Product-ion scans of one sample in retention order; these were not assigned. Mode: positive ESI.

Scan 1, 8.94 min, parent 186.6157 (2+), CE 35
62.5509 / 15
65.0723 / 14
70.0658 / 100
71.0691 / 14
83.4564 / 14
84.0449 / 19
84.0813 / 32
88.0220 / 55
115.0869 / 24
120.3331 / 15
127.0325 / 62
127.0868 / 50
129.1021 / 60
130.0867 / 23
140.0708 / 15
140.1071 / 53
141.0660 / 17
141.1022 / 14
155.0818 / 20
209.1616 / 14
244.1661 / 15
272.1704 / 16

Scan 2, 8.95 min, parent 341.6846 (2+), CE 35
70.0658 / 100
101.0714 / 9
115.0869 / 13
127.0867 / 15
129.0659 / 7
147.0762 / 7
155.0814 / 12
169.1085 / 5
175.1190 / 9
226.1184 / 9
227.1026 / 7
244.1292 / 12
255.1453 / 7
269.1420 / 7
277.6559 / 25
278.1581 / 7
329.1930 / 27
354.2246 / 9
382.2196 / 8
411.2462 / 13
439.2411 / 42
457.2517 / 16

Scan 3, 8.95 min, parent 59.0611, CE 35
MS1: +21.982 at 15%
51.0634 / 1
59.0611 / 100

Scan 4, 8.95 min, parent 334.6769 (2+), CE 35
70.0658 / 100
84.0813 / 27
85.0847 / 9
87.0558 / 8
95.0859 / 12
109.1015 / 8
110.0717 / 7
115.0506 / 9
115.0871 / 20
127.0867 / 13
129.1024 / 21
130.1058 / 11
175.1190 / 27
226.1184 / 16
255.1456 / 9
269.1426 / 12
277.6558 / 31
278.1578 / 8
317.2839 / 20
329.1933 / 44
440.2248 / 11
457.2510 / 23

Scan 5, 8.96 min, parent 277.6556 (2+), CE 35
57.0707 / 6
70.0658 / 92
71.0692 / 18
104.1072 / 6
127.0867 / 43
128.0900 / 17
149.0234 / 100
155.0815 / 17
156.0847 / 8
175.1190 / 13
221.0184 / 18
249.6467 / 10
255.1451 / 10
256.1485 / 5
280.0918 / 6
313.1697 / 5
329.1933 / 10
330.1965 / 12
384.2058 / 5
400.2302 / 16
401.2331 / 36
402.2364 / 13

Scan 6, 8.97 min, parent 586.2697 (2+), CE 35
84.0814 / 6
86.0605 / 6
115.0870 / 8
127.0866 / 37
129.1025 / 11
155.0815 / 39
171.0764 / 8
187.0715 / 5
187.1077 / 100
197.1032 / 5
217.1182 / 6
226.1184 / 9
227.1023 / 6
229.1182 / 8
244.1289 / 32
416.1880 / 6
760.3204 / 11
900.4215 / 12
928.4122 / 13
957.4385 / 7
985.4387 / 20
986.4314 / 9

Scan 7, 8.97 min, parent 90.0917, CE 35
65.0668 / 34
65.0905 / 32
72.0815 / 100
79.9949 / 30
90.0920 / 39

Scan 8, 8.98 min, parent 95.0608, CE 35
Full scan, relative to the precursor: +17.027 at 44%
51.9954 / 4
68.0502 / 17
69.0454 / 11
95.0608 / 100

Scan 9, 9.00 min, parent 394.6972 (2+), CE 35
67.7476 / 8
68.0502 / 10
70.0658 / 38
70.6330 / 8
73.4792 / 8
81.0820 / 8
86.0606 / 64
86.0970 / 40
110.0717 / 9
115.0870 / 9
143.0814 / 13
143.1180 / 67
171.0764 / 9
171.1128 / 7
202.3595 / 32
227.1139 / 8
245.1249 / 13
304.8695 / 32
309.6457 / 100
310.1460 / 20
448.2121 / 8
505.2342 / 19

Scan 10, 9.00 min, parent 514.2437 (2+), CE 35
72.0814 / 8
84.0813 / 9
86.0605 / 10
86.0969 / 9
104.1073 / 9
110.0714 / 7
115.0868 / 8
127.0867 / 41
129.1024 / 21
155.0815 / 38
171.0764 / 10
187.1077 / 100
188.1116 / 8
226.1189 / 8
226.1548 / 14
244.1289 / 34
258.1093 / 11
616.2665 / 12
712.3369 / 7
756.3615 / 12
784.3569 / 7
841.3769 / 21

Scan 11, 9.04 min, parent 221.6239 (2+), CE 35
58.0659 / 27
70.0658 / 42
84.0815 / 30
86.0606 / 100
87.0445 / 26
119.0492 / 64
129.1022 / 41
134.0271 / 23
143.0815 / 36
162.0220 / 26
162.0547 / 44
163.0060 / 20
163.0384 / 34
175.1190 / 61
178.1226 / 75
180.0318 / 30
202.2674 / 76
204.0660 / 85
221.6237 / 23
272.1711 / 31
304.8754 / 89
329.1926 / 59

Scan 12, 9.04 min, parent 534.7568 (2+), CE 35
86.0607 / 9
127.0868 / 41
129.1024 / 13
132.0658 / 18
149.0450 / 11
155.0815 / 41
167.0555 / 26
171.0761 / 9
197.1036 / 11
226.1190 / 9
229.1185 / 91
239.0948 / 9
286.1400 / 16
299.0617 / 100
344.9768 / 13
415.0362 / 11
487.2259 / 42
615.2851 / 15
755.3792 / 9
783.3726 / 12
840.3935 / 25
841.3978 / 10

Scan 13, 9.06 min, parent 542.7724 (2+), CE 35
84.0813 / 14
86.0605 / 17
127.0867 / 33
128.0705 / 14
129.1024 / 15
136.0618 / 100
141.1022 / 17
145.0971 / 16
155.0814 / 44
163.1078 / 15
169.0970 / 21
171.0764 / 35
187.1076 / 26
226.1186 / 43
242.1131 / 21
244.1292 / 13
348.0702 / 16
386.2031 / 15
404.2144 / 47
428.0376 / 25
478.7433 / 13
788.3863 / 18

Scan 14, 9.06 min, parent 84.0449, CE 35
56.0502 / 47
80.0573 / 4
84.0449 / 100

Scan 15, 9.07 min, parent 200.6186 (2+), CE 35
70.0658 / 69
83.0609 / 16
84.0450 / 41
90.0555 / 39
101.0711 / 29
102.0552 / 9
112.0872 / 12
115.0870 / 8
116.0708 / 11
127.0867 / 23
129.0660 / 25
129.1023 / 15
131.0814 / 9
136.5895 / 20
155.0815 / 27
158.0925 / 21
175.1189 / 100
184.0903 / 35
255.1451 / 12
272.1717 / 38
312.1681 / 9
329.1935 / 42

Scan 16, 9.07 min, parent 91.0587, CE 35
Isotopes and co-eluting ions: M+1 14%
56.0225 / 6
72.0814 / 100
73.0848 / 7
88.1084 / 6
91.0588 / 19

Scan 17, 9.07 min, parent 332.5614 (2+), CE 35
70.0658 / 7
84.0813 / 40
97.0289 / 14
106.0289 / 3
123.0554 / 100
124.0589 / 6
128.0708 / 7
129.1023 / 25
136.0618 / 95
137.0651 / 6
147.1129 / 6
159.0914 / 4
173.0921 / 8
188.0703 / 4
202.1074 / 4
216.1353 / 3
223.0639 / 3
232.0827 / 6
244.1332 / 6
316.1651 / 5
348.0698 / 6
428.0359 / 6

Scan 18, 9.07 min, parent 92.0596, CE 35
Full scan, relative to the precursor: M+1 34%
55.9835 / 74
59.9706 / 74
92.0596 / 100

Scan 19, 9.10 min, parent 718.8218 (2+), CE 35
127.0866 / 25
141.1020 / 34
143.0815 / 33
155.0815 / 31
169.0973 / 42
171.0765 / 67
226.1186 / 19
244.1292 / 100
268.1288 / 32
414.1982 / 66
448.1989 / 29
511.2513 / 100
628.2688 / 61
654.7934 / 79
655.2947 / 45
681.3191 / 65
728.3307 / 27
756.3275 / 60
757.3317 / 23
798.3350 / 40
926.3968 / 39
1193.5140 / 21

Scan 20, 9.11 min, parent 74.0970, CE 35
56.0503 / 34
57.0343 / 12
57.7963 / 4
64.6242 / 3
64.6963 / 4
67.2684 / 3
70.0473 / 4
70.3746 / 4
74.0971 / 100

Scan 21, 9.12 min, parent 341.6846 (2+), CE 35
70.0658 / 100
101.0714 / 6
110.0715 / 12
115.0870 / 11
116.0709 / 7
127.0868 / 17
129.1024 / 8
155.0815 / 12
156.0770 / 15
175.1189 / 5
226.1191 / 6
244.1292 / 9
255.1448 / 8
269.1423 / 5
277.6559 / 24
278.1568 / 9
304.8719 / 7
329.1933 / 18
354.2249 / 8
411.2467 / 13
439.2407 / 39
457.2512 / 13

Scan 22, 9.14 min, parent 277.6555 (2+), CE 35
70.0658 / 100
71.0691 / 4
115.0868 / 5
127.0867 / 60
128.0903 / 4
129.1023 / 6
130.0501 / 4
140.0818 / 6
141.1022 / 6
155.0815 / 24
156.0770 / 4
158.0925 / 7
175.1190 / 19
212.1393 / 5
249.1455 / 14
255.1451 / 21
272.1718 / 6
312.1660 / 10
329.1929 / 22
383.2034 / 9
400.2301 / 56
401.2333 / 9

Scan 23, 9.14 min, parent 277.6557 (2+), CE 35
57.0706 / 5
70.0658 / 32
71.0692 / 3
84.0813 / 2
104.1074 / 3
127.0868 / 13
128.0901 / 4
129.1024 / 3
132.0114 / 4
141.1023 / 2
149.0233 / 100
150.0268 / 4
155.0815 / 6
156.0851 / 2
221.0190 / 5
249.6469 / 3
256.1492 / 2
329.1931 / 2
330.1963 / 3
400.2307 / 6
401.2332 / 10
402.2353 / 3

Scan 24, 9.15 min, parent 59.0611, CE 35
54.9701 / 1
59.0611 / 100

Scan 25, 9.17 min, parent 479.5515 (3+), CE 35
101.0712 / 31
127.0866 / 22
129.0661 / 22
129.1023 / 31
141.1023 / 17
143.0815 / 17
149.0232 / 100
155.0816 / 17
171.0765 / 31
201.1230 / 52
223.0636 / 19
225.0426 / 21
244.1290 / 20
268.1290 / 19
286.1398 / 15
299.0614 / 34
448.1978 / 41
533.2326 / 91
533.7323 / 31
534.2346 / 19
732.3238 / 27
798.3334 / 35

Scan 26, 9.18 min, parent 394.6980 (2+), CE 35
70.0658 / 27
84.0812 / 7
86.0605 / 61
86.0970 / 35
115.0868 / 6
143.0814 / 11
143.1179 / 63
144.1213 / 7
171.0763 / 9
171.1129 / 8
175.1193 / 7
193.0975 / 6
245.1239 / 14
245.6260 / 6
304.8622 / 6
304.8793 / 7
309.6453 / 100
310.1476 / 31
376.1924 / 6
448.2153 / 7
505.2354 / 32
618.2837 / 12

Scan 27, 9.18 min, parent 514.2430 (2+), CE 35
84.0814 / 5
86.0607 / 7
115.0869 / 4
116.0712 / 5
127.0867 / 32
129.1023 / 9
141.1021 / 5
155.0817 / 27
169.0974 / 5
171.0763 / 5
187.1078 / 100
188.1116 / 7
226.1185 / 7
226.1552 / 5
244.1291 / 29
616.2673 / 13
617.2739 / 5
756.3641 / 12
784.3571 / 9
785.3668 / 6
841.3782 / 20
842.3806 / 9

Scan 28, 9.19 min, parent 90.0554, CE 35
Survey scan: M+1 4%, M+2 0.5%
55.8441 / 20
56.8417 / 19
58.0437 / 24
58.7496 / 20
65.0928 / 21
67.3525 / 26
68.1509 / 20
73.6362 / 20
90.0555 / 100

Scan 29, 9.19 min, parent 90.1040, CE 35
50.9550 / 90
54.2503 / 85
57.8743 / 77
65.2013 / 93
65.2416 / 87
65.2527 / 99
70.6118 / 100
87.7622 / 92

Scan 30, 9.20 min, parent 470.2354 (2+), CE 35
70.0658 / 100
86.0606 / 23
90.0555 / 23
141.1022 / 12
143.0815 / 11
147.0765 / 42
169.0972 / 14
171.0765 / 32
197.1033 / 33
214.1301 / 16
242.1132 / 13
315.1662 / 14
361.6825 / 25
362.1833 / 11
397.2008 / 16
425.7112 / 10
427.2411 / 32
455.2355 / 28
485.2351 / 14
597.3102 / 24
625.3054 / 53
626.3069 / 17

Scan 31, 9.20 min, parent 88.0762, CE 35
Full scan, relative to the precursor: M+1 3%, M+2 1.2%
68.0008 / 1
70.0658 / 3
72.0450 / 1
77.9890 / 1
88.0762 / 100

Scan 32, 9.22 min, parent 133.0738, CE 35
68.0502 / 2
86.0605 / 5
87.0558 / 3
90.0555 / 100
91.0588 / 9
114.0665 / 3
133.0746 / 2

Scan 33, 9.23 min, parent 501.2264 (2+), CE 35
70.0659 / 45
84.0814 / 18
86.0606 / 68
86.0970 / 18
101.0714 / 22
129.1025 / 21
143.0817 / 18
145.0607 / 37
156.0767 / 34
171.0769 / 25
173.0559 / 100
175.1196 / 19
199.0719 / 32
255.1452 / 19
299.1356 / 41
329.1934 / 22
379.6843 / 79
380.1864 / 31
460.2345 / 22
645.3145 / 36
758.3602 / 62
759.3597 / 30

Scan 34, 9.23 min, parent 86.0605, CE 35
58.0659 / 4
68.0502 / 16
69.0342 / 100
86.0606 / 53

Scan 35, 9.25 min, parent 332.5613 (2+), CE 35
84.0814 / 5
97.0289 / 14
106.0291 / 3
123.0555 / 100
124.0588 / 5
129.1023 / 2
136.0618 / 89
137.0653 / 4
232.0830 / 4
244.1328 / 2
348.0703 / 8
428.0367 / 7

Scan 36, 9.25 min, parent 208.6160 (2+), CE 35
60.0451 / 66
70.0658 / 27
72.0814 / 8
84.0813 / 7
87.0446 / 71
106.0293 / 8
115.0867 / 7
116.0709 / 9
117.0662 / 26
123.0555 / 100
127.0868 / 12
129.1025 / 14
136.5894 / 20
139.0866 / 11
145.0608 / 16
158.0925 / 9
175.1190 / 62
204.2936 / 13
255.1451 / 11
272.1717 / 42
273.1744 / 8
329.1928 / 28

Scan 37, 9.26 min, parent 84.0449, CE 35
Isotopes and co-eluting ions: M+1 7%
56.0503 / 51
84.0450 / 100

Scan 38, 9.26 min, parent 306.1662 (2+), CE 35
70.0658 / 100
84.0451 / 6
84.0814 / 12
101.0714 / 9
110.0717 / 7
127.0868 / 56
130.0499 / 5
155.0814 / 27
159.0766 / 7
171.0770 / 7
175.1190 / 11
189.0874 / 10
203.0773 / 19
215.1135 / 9
217.0818 / 8
277.6569 / 8
312.1664 / 8
329.1930 / 15
386.2143 / 12
440.2259 / 10
457.2526 / 42
458.2554 / 6

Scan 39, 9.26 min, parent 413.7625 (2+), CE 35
70.0658 / 100
84.0814 / 13
86.0607 / 9
86.0970 / 51
90.0556 / 6
110.0717 / 12
120.0810 / 37
127.0867 / 51
129.1025 / 34
141.1024 / 9
147.1129 / 7
155.0817 / 18
156.0769 / 8
171.0765 / 11
187.1078 / 11
226.1551 / 26
233.1648 / 26
244.1656 / 28
283.6862 / 20
323.2077 / 7
469.3141 / 8
566.3672 / 23

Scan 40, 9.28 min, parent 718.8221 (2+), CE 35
101.0714 / 19
127.0867 / 20
141.1022 / 22
143.0816 / 21
155.0814 / 25
169.0971 / 37
171.0764 / 61
244.1291 / 91
268.1292 / 26
414.1981 / 61
448.1990 / 23
511.2511 / 80
533.2334 / 19
617.2784 / 21
628.2672 / 51
654.7941 / 100
655.2958 / 60
681.3187 / 57
756.3265 / 48
798.3352 / 32
926.3947 / 29
1065.4601 / 23

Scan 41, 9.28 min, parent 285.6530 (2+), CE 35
70.0658 / 100
84.0449 / 10
110.0716 / 22
112.0872 / 16
115.0868 / 14
116.0708 / 33
127.0867 / 44
154.0611 / 22
155.0815 / 16
158.0923 / 11
175.1189 / 19
226.1186 / 6
227.1024 / 24
252.0976 / 14
255.1450 / 13
257.1425 / 11
268.1409 / 7
269.1244 / 18
272.1721 / 6
329.1928 / 11
416.2249 / 42
417.2287 / 8

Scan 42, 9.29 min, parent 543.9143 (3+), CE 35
129.1023 / 29
136.0618 / 100
137.0648 / 34
143.0816 / 31
145.0609 / 55
155.0818 / 31
171.0765 / 56
173.0554 / 40
244.1296 / 45
244.1651 / 33
255.1454 / 26
301.1863 / 35
329.1925 / 36
372.1971 / 35
372.2246 / 47
460.2331 / 41
628.3137 / 36
628.8162 / 30
671.8290 / 45
672.3311 / 39
729.3429 / 54
743.3862 / 43

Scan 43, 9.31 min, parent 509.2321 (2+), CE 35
83.9407 / 10
84.0812 / 22
86.0605 / 23
86.0970 / 100
87.6094 / 9
127.0866 / 13
129.1022 / 20
143.0818 / 8
145.0607 / 12
171.0768 / 14
171.1125 / 9
173.0557 / 11
201.1236 / 12
205.9029 / 14
242.1123 / 9
285.1569 / 8
304.8820 / 14
310.1515 / 8
588.2737 / 22
589.2757 / 11
732.3271 / 33
733.3320 / 12

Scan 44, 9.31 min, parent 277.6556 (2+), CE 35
70.0658 / 100
84.0449 / 8
84.0815 / 11
102.0555 / 11
127.0867 / 67
129.1022 / 10
130.0499 / 17
141.1021 / 8
148.0604 / 24
155.0816 / 24
156.0769 / 7
158.0922 / 8
175.1189 / 18
202.9742 / 9
211.0708 / 7
249.1452 / 12
255.1447 / 19
272.1720 / 8
304.8704 / 10
329.1931 / 20
400.2301 / 57
401.2314 / 10

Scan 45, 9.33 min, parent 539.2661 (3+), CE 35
127.0866 / 43
129.1024 / 54
143.0817 / 62
155.0815 / 39
171.0764 / 69
244.1657 / 84
295.6559 / 58
299.0617 / 35
300.0624 / 39
301.1873 / 100
372.2244 / 52
442.7279 / 36
443.2296 / 43
501.2519 / 54
501.5857 / 55
528.3131 / 40
590.3051 / 42
643.3407 / 57
694.8478 / 40
704.3450 / 45
751.3729 / 38
771.3991 / 44

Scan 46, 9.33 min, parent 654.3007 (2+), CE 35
115.0870 / 31
127.0868 / 69
129.0660 / 20
129.1022 / 24
141.0658 / 21
143.0815 / 27
155.0816 / 41
169.0607 / 37
171.0764 / 96
186.0873 / 49
260.1241 / 75
268.1289 / 33
357.1765 / 100
514.2364 / 29
527.2458 / 21
624.2976 / 35
794.3642 / 24
923.4321 / 24
951.4237 / 47
1122.5116 / 42
1123.5149 / 26
1124.5208 / 19

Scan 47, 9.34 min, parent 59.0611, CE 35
54.0111 / 1
59.0611 / 100

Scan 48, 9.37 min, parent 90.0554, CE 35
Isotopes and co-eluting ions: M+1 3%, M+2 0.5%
50.2213 / 22
60.0807 / 26
60.2347 / 28
60.5577 / 27
62.7846 / 30
65.2529 / 21
65.2650 / 23
73.6199 / 27
76.7840 / 28
79.7952 / 29
90.0554 / 100

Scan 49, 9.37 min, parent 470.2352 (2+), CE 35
70.0658 / 100
86.0606 / 22
90.0555 / 25
141.1022 / 13
147.0764 / 47
169.0971 / 17
171.0764 / 29
197.1032 / 34
214.1296 / 19
242.1134 / 10
313.1559 / 12
315.1660 / 15
361.6824 / 30
362.1837 / 11
397.2011 / 19
425.7117 / 10
427.2408 / 29
455.2357 / 33
485.2346 / 16
597.3101 / 23
625.3048 / 59
626.3075 / 19

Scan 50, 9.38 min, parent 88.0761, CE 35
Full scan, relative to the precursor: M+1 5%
70.0376 / 1
70.0659 / 2
72.0451 / 1
83.9653 / 1
88.0762 / 100

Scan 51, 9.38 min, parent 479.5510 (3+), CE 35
101.0714 / 33
127.0870 / 20
129.0661 / 25
129.1025 / 27
143.0816 / 16
149.0234 / 16
155.0814 / 15
171.0763 / 32
201.1235 / 16
203.5643 / 20
223.0638 / 19
244.1294 / 28
304.8747 / 24
448.1978 / 38
448.7008 / 21
533.2331 / 100
533.7335 / 45
534.2369 / 21
588.2971 / 21
628.2701 / 21
732.3252 / 15
798.3377 / 31

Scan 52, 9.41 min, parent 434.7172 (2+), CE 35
70.0658 / 100
72.0815 / 9
86.0606 / 19
86.0970 / 13
127.0866 / 9
129.1024 / 14
141.1021 / 8
143.0816 / 7
155.0815 / 8
169.0970 / 8
171.0766 / 21
197.1031 / 18
214.1304 / 11
244.1291 / 14
361.6809 / 18
362.1833 / 9
414.1986 / 8
427.2407 / 22
455.2351 / 19
597.3101 / 14
625.3061 / 22
626.3083 / 11

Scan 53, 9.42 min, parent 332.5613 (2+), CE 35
70.0658 / 3
84.0813 / 3
97.0288 / 14
106.0292 / 3
123.0554 / 100
124.0588 / 7
129.1023 / 2
136.0618 / 90
137.0652 / 4
232.0829 / 6
244.1328 / 3
348.0698 / 8
428.0366 / 7

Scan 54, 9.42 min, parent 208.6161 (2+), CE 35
60.0451 / 100
70.0658 / 43
87.0445 / 13
112.0873 / 7
116.0708 / 12
117.0661 / 46
123.0554 / 16
127.0868 / 19
136.5895 / 27
139.0870 / 8
140.0820 / 9
145.0607 / 24
158.0925 / 12
175.1190 / 99
203.6084 / 10
255.1447 / 14
272.1714 / 61
273.1748 / 9
304.8764 / 9
312.1663 / 8
329.1927 / 43
330.1953 / 7

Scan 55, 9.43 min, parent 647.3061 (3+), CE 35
157.1079 / 6
169.1085 / 9
171.0765 / 14
197.1034 / 9
230.0773 / 20
255.1437 / 7
305.1817 / 8
312.1648 / 7
347.1755 / 7
409.1812 / 8
426.2090 / 24
441.2893 / 8
598.2563 / 12
599.2605 / 6
641.9621 / 8
647.3033 / 100
671.8292 / 17
672.3299 / 9
743.3850 / 9
757.8546 / 12
758.3555 / 9
1042.4944 / 9

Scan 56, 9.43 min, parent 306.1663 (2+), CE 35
70.0658 / 100
84.0450 / 11
101.0713 / 12
115.0869 / 9
127.0867 / 62
140.0820 / 7
155.0814 / 24
158.0922 / 8
175.1188 / 18
203.0792 / 6
212.1398 / 7
215.1139 / 5
255.1452 / 11
269.1427 / 6
272.1716 / 5
277.6555 / 14
312.1669 / 8
329.1930 / 33
386.2152 / 6
440.2246 / 16
457.2515 / 35
458.2541 / 5

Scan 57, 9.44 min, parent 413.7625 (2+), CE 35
70.0658 / 100
84.0813 / 19
86.0970 / 78
104.0710 / 11
110.0717 / 16
120.0810 / 63
127.0867 / 31
129.1023 / 48
147.1129 / 14
155.0815 / 13
156.0771 / 15
171.0765 / 11
187.1080 / 11
226.1547 / 47
233.1648 / 50
244.1654 / 47
283.6866 / 27
304.8726 / 11
323.2079 / 18
469.3118 / 19
566.3654 / 38
567.3693 / 14

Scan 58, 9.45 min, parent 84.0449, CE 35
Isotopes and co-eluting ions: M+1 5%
56.0502 / 47
68.0471 / 1
84.0449 / 100

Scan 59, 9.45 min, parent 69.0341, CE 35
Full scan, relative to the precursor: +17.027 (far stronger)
51.3930 / 4
53.0030 / 26
60.0388 / 5
61.1700 / 4
62.9012 / 4
64.7910 / 3
64.8670 / 4
67.4240 / 4
67.4758 / 4
67.4855 / 4
69.0342 / 100

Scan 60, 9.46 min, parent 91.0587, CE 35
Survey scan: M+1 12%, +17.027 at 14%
57.9299 / 22
65.0142 / 29
69.0557 / 18
72.0814 / 100
91.0585 / 21

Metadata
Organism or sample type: Bacteroides thetaiotaomicron
Instrument: Thermo Q-Exactive HF
Material: microbial cells
Method: HILIC-HRMS
Strain: ATCC 29148
Treatment: 13C-labelled inulin tracer
Time: 24 h
Run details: sample source: Bacteroides thetaiotaomicron cells
Study: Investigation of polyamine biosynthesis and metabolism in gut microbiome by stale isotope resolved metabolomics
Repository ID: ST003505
